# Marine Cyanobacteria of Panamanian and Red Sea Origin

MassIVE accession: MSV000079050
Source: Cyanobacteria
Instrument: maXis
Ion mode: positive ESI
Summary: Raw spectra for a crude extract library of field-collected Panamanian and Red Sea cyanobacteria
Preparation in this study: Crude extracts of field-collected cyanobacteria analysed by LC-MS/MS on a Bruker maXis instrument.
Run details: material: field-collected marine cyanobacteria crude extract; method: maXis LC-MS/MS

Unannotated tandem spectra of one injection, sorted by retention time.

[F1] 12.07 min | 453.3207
111.118 13
135.117 15
175.123 13
307.237 12
415.321 17
435.312 15
450.391 14
451.302 23
451.359 16
453.318 100

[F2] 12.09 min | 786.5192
300.159 11
318.172 9
346.164 32
397.349 12
419.331 14
421.346 12
614.365 15
674.379 8
726.486 20
786.511 100

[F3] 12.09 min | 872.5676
344.184 11
390.192 13
419.326 11
533.252 25
534.256 23
592.267 23
593.275 88
594.276 21
813.539 11
872.560 100

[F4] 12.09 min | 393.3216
109.103 26
121.102 19
135.117 14
137.131 13
149.023 12
149.128 18
191.178 13
345.350 28
391.300 12
393.317 100

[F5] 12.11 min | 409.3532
95.085 6
109.101 4
121.101 6
123.115 7
125.133 4
161.132 5
163.146 4
357.350 5
407.332 73
409.349 100

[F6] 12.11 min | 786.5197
300.158 10
318.170 9
328.153 6
346.165 15
347.167 7
395.332 5
614.364 6
726.490 11
727.508 6
786.511 100

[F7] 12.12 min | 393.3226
95.085 66
123.114 100
135.118 44
149.024 54
177.163 67
189.127 48
189.157 45
221.226 63
346.352 44
391.296 71

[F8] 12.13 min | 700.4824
256.132 8
292.160 7
302.138 8
320.151 34
321.158 14
528.327 11
588.348 14
640.460 16
641.463 8
700.478 100

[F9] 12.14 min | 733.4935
233.087 11
251.088 13
279.089 20
561.343 58
562.340 11
621.363 11
673.463 11
730.607 10
731.564 15
733.486 100

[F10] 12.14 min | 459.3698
215.179 14
417.315 25
419.330 31
420.338 24
421.346 40
456.339 13
456.459 12
457.352 100
457.466 17
459.366 61

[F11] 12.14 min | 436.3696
109.101 19
123.117 11
149.128 10
175.147 17
193.197 9
385.384 10
391.393 9
433.350 100
434.352 79
436.369 48

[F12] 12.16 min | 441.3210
95.084 9
105.069 9
109.096 12
131.083 9
189.073 10
241.193 9
397.347 13
439.303 27
439.368 19
441.317 100

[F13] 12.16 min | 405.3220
109.098 15
123.117 15
133.104 12
161.133 19
177.071 10
191.180 14
402.376 24
403.307 10
403.382 23
405.317 100

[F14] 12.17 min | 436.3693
109.103 29
144.090 11
147.118 11
163.148 9
173.133 11
385.376 12
419.393 10
433.347 100
434.352 74
436.364 45

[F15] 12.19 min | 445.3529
121.067 7
139.075 10
161.135 7
175.060 13
243.213 9
405.310 8
442.323 11
442.438 10
443.331 80
445.347 100

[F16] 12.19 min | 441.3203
151.075 12
155.086 15
157.104 12
189.073 34
215.085 12
397.345 17
425.324 23
439.308 23
439.351 17
441.316 100

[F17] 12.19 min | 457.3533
162.134 14
217.107 12
228.167 14
417.312 23
419.334 16
454.316 13
454.436 15
455.331 68
455.432 27
457.347 100

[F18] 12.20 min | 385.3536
97.099 3
102.043 2
147.091 2
159.120 2
161.100 2
175.114 2
189.129 2
228.186 2
383.335 20
385.349 100

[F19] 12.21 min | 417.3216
149.025 11
175.057 10
175.147 12
177.074 18
189.069 14
203.184 12
247.244 10
414.371 17
415.305 15
417.318 100

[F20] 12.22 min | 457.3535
135.114 9
145.101 10
189.073 9
191.184 12
213.165 9
417.318 32
419.330 16
454.314 8
455.333 100
455.430 17

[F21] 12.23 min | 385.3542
95.084 3
109.099 3
119.051 2
121.064 3
147.084 2
175.114 2
189.132 3
203.145 2
383.336 13
385.350 100

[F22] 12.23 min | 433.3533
121.100 7
135.118 6
145.100 5
149.132 8
151.059 10
163.058 8
163.148 7
175.147 6
431.334 64
433.349 100

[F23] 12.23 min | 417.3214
161.132 16
163.057 27
163.148 16
175.057 25
177.070 18
189.075 24
191.086 17
414.376 20
415.358 18
417.316 100

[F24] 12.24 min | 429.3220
105.068 14
109.100 19
149.130 15
151.059 15
163.056 23
175.060 19
189.072 30
385.353 19
427.301 30
429.316 100

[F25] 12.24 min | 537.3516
109.102 8
128.109 13
130.159 9
146.115 8
152.153 7
534.504 21
535.382 9
535.444 9
535.497 21
537.347 100

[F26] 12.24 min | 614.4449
146.116 16
347.175 13
390.189 11
403.236 23
459.300 15
502.314 27
503.311 11
611.421 10
612.539 18
614.440 100

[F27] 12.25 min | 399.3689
95.084 5
111.120 3
112.120 2
177.163 3
203.146 3
347.366 5
379.392 3
396.336 6
397.350 70
399.365 100

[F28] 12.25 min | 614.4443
347.178 8
390.187 10
391.189 4
403.238 8
459.306 4
502.313 28
503.320 8
611.464 4
612.550 8
614.439 100

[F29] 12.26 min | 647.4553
146.118 5
423.198 9
535.322 15
536.331 7
644.492 4
644.604 6
645.487 6
645.535 5
645.612 5
647.447 100

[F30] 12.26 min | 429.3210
147.112 16
149.133 17
151.059 15
175.057 19
189.070 23
191.091 19
203.088 14
426.375 19
427.304 28
429.319 100

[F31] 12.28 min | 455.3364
243.120 7
253.191 7
301.198 7
369.261 7
410.359 7
411.364 7
452.385 7
453.316 50
453.412 11
455.334 100

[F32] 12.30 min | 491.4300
109.103 17
123.112 14
129.068 18
395.333 14
441.435 11
453.317 53
471.322 11
488.421 16
489.412 77
491.428 100

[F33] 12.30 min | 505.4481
122.098 18
407.332 31
409.350 19
410.352 20
465.316 22
466.318 23
467.332 36
503.331 13
503.426 100
505.445 66

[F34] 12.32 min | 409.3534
109.101 16
121.102 5
123.116 12
135.117 7
147.117 5
163.149 6
191.174 5
357.352 7
407.333 58
409.350 100

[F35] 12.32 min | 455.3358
161.045 6
163.061 6
176.066 6
191.178 7
227.176 6
409.344 11
417.314 7
452.397 7
453.317 19
455.332 100

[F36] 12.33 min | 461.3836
95.084 12
121.104 11
137.046 14
175.070 13
175.154 12
231.122 13
419.328 46
421.346 22
458.353 29
459.366 100

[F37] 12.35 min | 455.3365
175.054 8
189.075 17
189.170 7
260.166 7
411.377 6
452.424 7
453.317 47
453.387 9
453.424 7
455.332 100

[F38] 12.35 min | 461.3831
123.117 13
165.077 9
177.167 11
419.331 26
421.347 28
422.350 13
458.351 38
459.293 10
459.365 100
461.377 38

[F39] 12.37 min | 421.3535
95.086 11
109.101 10
121.102 8
123.115 6
135.116 8
163.147 8
177.163 6
203.178 6
419.335 50
421.350 100

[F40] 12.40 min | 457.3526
123.122 9
149.042 6
231.121 7
351.303 7
417.317 10
419.332 10
454.440 7
455.332 56
455.435 13
457.351 100

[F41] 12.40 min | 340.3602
200.206 8
309.276 8
338.342 20
340.357 100

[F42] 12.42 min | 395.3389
109.101 15
123.117 14
125.133 15
134.098 10
135.105 9
149.133 8
241.201 7
268.182 10
393.210 16
395.337 100

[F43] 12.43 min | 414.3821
95.086 11
109.099 18
161.040 23
171.119 14
175.057 12
235.240 10
411.363 91
412.317 12
412.366 100
414.377 59

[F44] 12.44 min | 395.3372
95.085 13
109.104 16
121.100 20
123.115 11
135.116 18
149.132 16
346.353 11
392.377 12
393.210 17
395.334 100

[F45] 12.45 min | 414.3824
131.087 10
175.060 6
189.157 8
203.088 7
205.155 6
311.157 7
397.376 7
411.365 87
412.370 100
414.378 43

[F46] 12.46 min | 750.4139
409.357 5
653.322 6
693.352 5
695.356 5
709.380 100
710.381 29
711.380 38
712.384 19
713.385 6
747.510 10

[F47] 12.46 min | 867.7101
433.347 64
435.363 41
445.347 34
447.361 21
457.349 41
459.363 22
533.253 51
592.264 50
593.277 100
865.617 23

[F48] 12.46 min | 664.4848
146.117 20
234.151 15
278.137 21
381.204 16
440.233 18
510.343 17
552.351 24
661.474 30
662.484 27
664.477 100

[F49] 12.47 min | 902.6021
303.119 23
349.130 39
435.361 22
457.348 35
459.369 20
467.336 26
605.277 34
899.598 34
900.587 34
902.592 100

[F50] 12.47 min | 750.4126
146.119 5
385.343 6
654.329 5
693.354 5
709.380 100
710.383 52
711.379 44
712.384 15
713.382 8
747.521 6

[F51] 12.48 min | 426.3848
95.085 10
109.102 10
111.114 14
123.117 8
137.131 12
163.145 8
177.163 11
423.364 100
424.369 82
426.380 48

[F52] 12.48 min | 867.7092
421.347 42
433.348 40
435.362 41
443.333 27
445.350 40
447.365 33
533.254 63
592.265 42
593.278 100
867.708 25

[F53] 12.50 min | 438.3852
110.106 9
123.118 9
161.131 8
177.165 14
205.200 8
421.360 7
435.215 7
435.364 100
436.368 73
438.383 39

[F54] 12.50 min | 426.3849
109.103 11
121.101 8
123.116 13
149.134 9
229.191 12
247.250 9
423.295 8
423.367 76
424.369 100
426.382 41

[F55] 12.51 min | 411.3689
95.084 5
109.103 15
123.117 6
137.135 7
165.164 5
287.242 5
359.371 5
408.336 6
409.350 83
411.366 100

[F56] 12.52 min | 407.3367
95.085 11
107.085 15
109.101 13
123.116 13
135.116 14
137.134 12
149.133 10
163.149 10
405.316 16
407.336 100

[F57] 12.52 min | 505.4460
107.084 19
217.194 18
409.350 34
462.381 16
465.316 24
467.335 45
502.411 26
503.379 22
503.430 92
505.440 100

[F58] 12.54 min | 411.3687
95.084 5
109.101 7
123.117 4
135.116 5
149.133 4
359.365 5
393.357 4
408.338 5
409.349 97
411.366 100

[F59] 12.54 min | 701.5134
146.119 12
375.188 19
392.316 11
459.318 13
460.324 11
589.380 16
698.493 13
699.481 15
699.544 13
701.506 100

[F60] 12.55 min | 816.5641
305.102 35
323.110 36
409.350 37
411.367 34
421.348 45
423.365 42
760.500 31
813.549 44
814.558 37
816.559 100

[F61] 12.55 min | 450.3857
109.101 13
121.101 9
137.136 11
149.129 9
198.128 11
397.386 6
407.331 7
447.362 100
448.367 63
450.381 37

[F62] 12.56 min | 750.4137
693.349 4
694.347 2
695.350 3
709.380 100
710.384 45
711.379 46
712.382 22
713.385 4

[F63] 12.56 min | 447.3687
121.102 4
135.115 5
147.117 4
149.135 4
161.133 7
177.164 4
287.271 4
444.336 5
445.350 65
447.364 100

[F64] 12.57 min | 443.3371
147.115 12
149.045 12
163.058 16
175.058 13
189.071 22
191.088 10
203.090 10
441.315 24
441.397 12
443.334 100

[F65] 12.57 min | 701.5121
146.119 12
393.207 10
459.320 12
477.251 11
591.386 12
594.397 10
698.486 18
699.466 21
699.527 23
701.507 100

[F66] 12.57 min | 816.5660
241.086 18
305.102 34
323.111 40
399.371 19
409.347 37
411.361 31
759.498 32
813.550 22
814.553 27
816.557 100

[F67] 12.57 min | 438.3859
107.085 13
121.102 8
123.115 7
135.118 8
177.155 7
233.220 7
351.300 7
435.364 100
436.369 60
438.381 58

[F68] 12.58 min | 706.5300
146.117 47
288.121 29
437.267 36
482.274 100
594.399 51
702.503 30
703.268 29
703.508 33
704.516 30
704.575 46

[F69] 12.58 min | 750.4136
693.349 4
709.380 100
710.383 38
711.380 40
712.382 15
713.384 4

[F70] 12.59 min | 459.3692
109.104 7
123.117 5
177.073 5
179.179 5
231.206 6
412.377 6
421.347 10
456.343 8
457.347 75
459.364 100

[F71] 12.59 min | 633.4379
279.080 22
363.174 31
419.235 50
420.236 20
476.296 21
531.360 42
630.581 26
631.443 21
631.595 23
633.430 100

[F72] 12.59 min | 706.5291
260.127 15
262.147 12
306.137 13
325.155 12
352.146 16
482.271 21
703.491 12
704.526 17
704.622 12
706.525 100

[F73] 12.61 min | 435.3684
109.100 8
123.115 6
133.101 4
147.118 6
149.134 5
163.150 6
383.360 4
385.392 4
433.349 78
435.366 100

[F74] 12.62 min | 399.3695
111.116 3
123.121 3
125.134 3
134.069 2
175.112 3
199.150 2
217.161 3
231.177 3
397.349 21
399.366 100

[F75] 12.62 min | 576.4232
279.079 82
335.141 53
363.172 45
419.235 100
420.239 28
475.299 83
476.302 32
531.363 59
532.364 24
576.418 42

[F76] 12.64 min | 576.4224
279.079 77
335.141 44
363.172 35
419.236 100
420.240 28
475.298 89
476.302 25
531.359 39
532.364 31
576.419 55

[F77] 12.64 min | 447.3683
123.117 6
137.133 6
163.057 8
163.147 5
181.071 8
189.074 6
397.383 6
444.339 8
445.351 75
447.366 100

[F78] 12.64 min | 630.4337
279.078 43
335.140 40
363.173 57
364.176 10
419.235 100
420.240 27
475.298 62
476.301 25
531.361 53
532.362 16

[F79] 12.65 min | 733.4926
207.102 10
235.097 11
279.087 32
297.095 10
561.341 21
621.362 11
673.467 20
674.464 13
730.527 11
733.484 100

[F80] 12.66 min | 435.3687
137.131 7
149.130 8
151.057 7
163.058 6
175.149 5
205.194 6
258.231 6
432.344 8
433.350 69
435.363 100

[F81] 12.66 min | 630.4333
279.077 58
335.139 40
336.143 21
363.170 48
419.234 98
420.240 44
475.296 100
476.298 40
531.357 64
532.360 24

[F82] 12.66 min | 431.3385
135.118 19
149.042 23
161.045 22
163.062 17
381.354 22
385.380 17
428.392 32
429.220 19
429.315 21
431.334 100

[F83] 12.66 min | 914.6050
332.183 23
382.162 13
400.181 14
418.185 12
447.370 13
459.365 13
531.403 12
635.312 11
854.568 12
914.597 100

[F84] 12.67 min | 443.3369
121.096 52
175.058 100
189.074 50
191.089 70
343.229 59
382.349 49
425.324 53
441.314 62
441.373 48
441.438 86

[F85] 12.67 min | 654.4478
104.997 5
107.072 6
122.097 100
123.096 9
124.087 9
128.107 9
146.121 12
363.159 6
635.602 5
652.514 9

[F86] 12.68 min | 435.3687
109.105 8
159.120 8
163.056 13
191.090 9
259.244 8
273.264 8
301.290 7
385.381 10
433.349 63
435.364 100

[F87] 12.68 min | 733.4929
187.079 7
233.080 7
235.096 10
279.085 22
297.097 8
561.336 12
618.389 7
673.462 12
730.523 11
733.486 100

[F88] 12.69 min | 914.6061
419.185 18
445.346 13
447.365 15
459.359 16
474.249 14
479.429 15
481.445 18
854.576 14
911.601 14
914.596 100

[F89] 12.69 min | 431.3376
107.085 11
144.091 10
149.042 11
161.046 11
175.148 11
260.244 10
428.386 11
429.316 20
429.383 13
431.332 100

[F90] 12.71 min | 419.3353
109.102 38
123.114 43
125.131 32
147.117 29
163.143 29
261.249 32
416.390 33
417.312 29
417.396 36
419.333 100

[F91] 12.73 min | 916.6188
336.154 10
360.182 12
400.173 20
418.181 13
457.347 22
635.311 12
856.576 14
913.615 19
914.592 69
916.609 100

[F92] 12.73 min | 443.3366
153.036 16
163.149 20
175.058 18
299.270 16
399.366 20
440.399 25
441.318 19
441.383 21
441.424 18
443.331 100

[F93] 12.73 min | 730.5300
233.080 61
251.089 19
261.075 28
279.088 100
280.088 27
297.095 43
561.335 25
673.466 22
727.522 17
728.506 34

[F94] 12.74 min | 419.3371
107.084 20
109.104 28
135.116 19
149.131 19
161.127 27
163.056 24
416.387 42
417.312 24
417.392 19
419.333 100

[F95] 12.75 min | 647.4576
122.098 14
211.063 27
286.145 23
423.200 20
535.323 20
644.524 13
644.610 22
645.481 17
645.609 14
647.453 100

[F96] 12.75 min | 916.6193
354.167 10
378.188 12
447.366 11
634.337 9
855.590 9
856.592 11
857.596 12
913.625 22
914.598 60
916.612 100

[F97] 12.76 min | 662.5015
146.116 22
173.136 13
420.313 23
647.532 13
659.397 16
659.486 25
659.636 15
660.529 20
660.632 14
662.494 100

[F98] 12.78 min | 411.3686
107.083 5
109.100 5
111.119 4
159.123 5
177.163 4
191.171 5
220.085 5
359.371 5
409.351 42
411.367 100

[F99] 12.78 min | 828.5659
277.108 7
295.118 10
328.151 7
334.167 27
421.346 10
718.452 9
768.538 21
769.537 7
770.555 12
828.559 100

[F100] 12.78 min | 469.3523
107.085 7
175.056 9
190.075 6
203.090 6
431.344 6
449.379 5
466.432 13
467.332 28
467.428 13
469.349 100

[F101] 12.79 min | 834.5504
249.115 17
295.120 38
411.362 28
413.382 16
423.364 28
435.363 20
830.578 71
831.584 100
832.592 45
834.543 41

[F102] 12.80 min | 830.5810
249.110 9
295.115 15
334.164 17
423.367 11
433.351 10
719.462 9
768.537 10
770.551 14
828.556 46
830.572 100

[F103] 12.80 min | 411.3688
123.113 3
135.119 3
171.117 3
173.138 4
303.299 5
317.324 7
342.238 4
359.364 10
409.352 28
411.364 100

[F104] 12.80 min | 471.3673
119.086 7
163.055 9
203.183 10
425.378 7
431.331 19
433.353 11
468.451 10
469.349 80
469.449 21
471.364 100

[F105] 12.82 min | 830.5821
277.108 8
288.158 15
295.118 17
316.154 8
334.165 25
423.366 8
435.365 11
770.551 25
828.560 29
830.574 100

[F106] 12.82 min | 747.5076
205.087 9
251.092 19
269.103 7
687.480 8
709.382 100
710.385 34
711.381 24
744.536 17
745.537 16
747.503 68

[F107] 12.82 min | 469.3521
107.088 9
161.040 15
175.057 16
175.150 12
213.148 10
297.173 11
424.371 10
467.337 40
467.430 34
469.349 100

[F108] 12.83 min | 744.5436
205.087 21
251.092 100
252.095 22
269.104 26
575.355 27
632.413 22
687.477 26
709.386 50
742.521 62
744.539 76

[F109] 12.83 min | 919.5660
461.379 18
518.228 19
519.274 17
536.236 15
578.284 21
621.298 15
916.614 60
916.700 17
917.627 39
919.556 100

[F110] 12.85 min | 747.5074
205.086 18
251.093 62
269.103 13
575.356 14
687.480 13
709.381 36
710.385 11
711.383 11
744.537 11
747.506 100

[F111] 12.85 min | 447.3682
135.117 5
149.039 7
161.042 7
163.060 7
163.145 5
189.072 6
191.088 6
217.197 6
445.351 35
447.365 100

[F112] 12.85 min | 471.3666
125.132 14
229.103 16
428.389 18
431.331 15
433.341 15
468.344 14
468.456 15
469.347 88
469.450 26
471.364 100

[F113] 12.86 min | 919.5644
321.131 24
457.352 19
459.367 22
473.383 25
519.271 21
563.267 17
578.281 16
916.620 34
917.630 33
919.562 100

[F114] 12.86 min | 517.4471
137.131 12
163.061 13
474.376 15
477.323 13
479.332 24
514.371 16
515.370 25
515.429 48
515.542 15
517.444 100

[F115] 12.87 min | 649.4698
195.067 14
213.078 55
423.200 9
477.319 15
535.322 25
536.335 13
537.338 14
589.442 23
647.450 64
649.466 100

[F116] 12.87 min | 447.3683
109.103 7
121.102 6
123.116 5
135.116 5
149.041 6
163.059 6
163.150 6
177.069 5
445.350 55
447.367 100

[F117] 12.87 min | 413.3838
95.084 8
108.091 6
109.105 5
111.115 8
123.135 6
193.197 8
255.002 5
395.370 8
411.367 71
413.383 100

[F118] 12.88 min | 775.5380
146.117 19
163.083 6
298.887 6
551.287 12
645.398 9
663.404 23
772.684 8
773.508 7
773.592 16
775.532 100
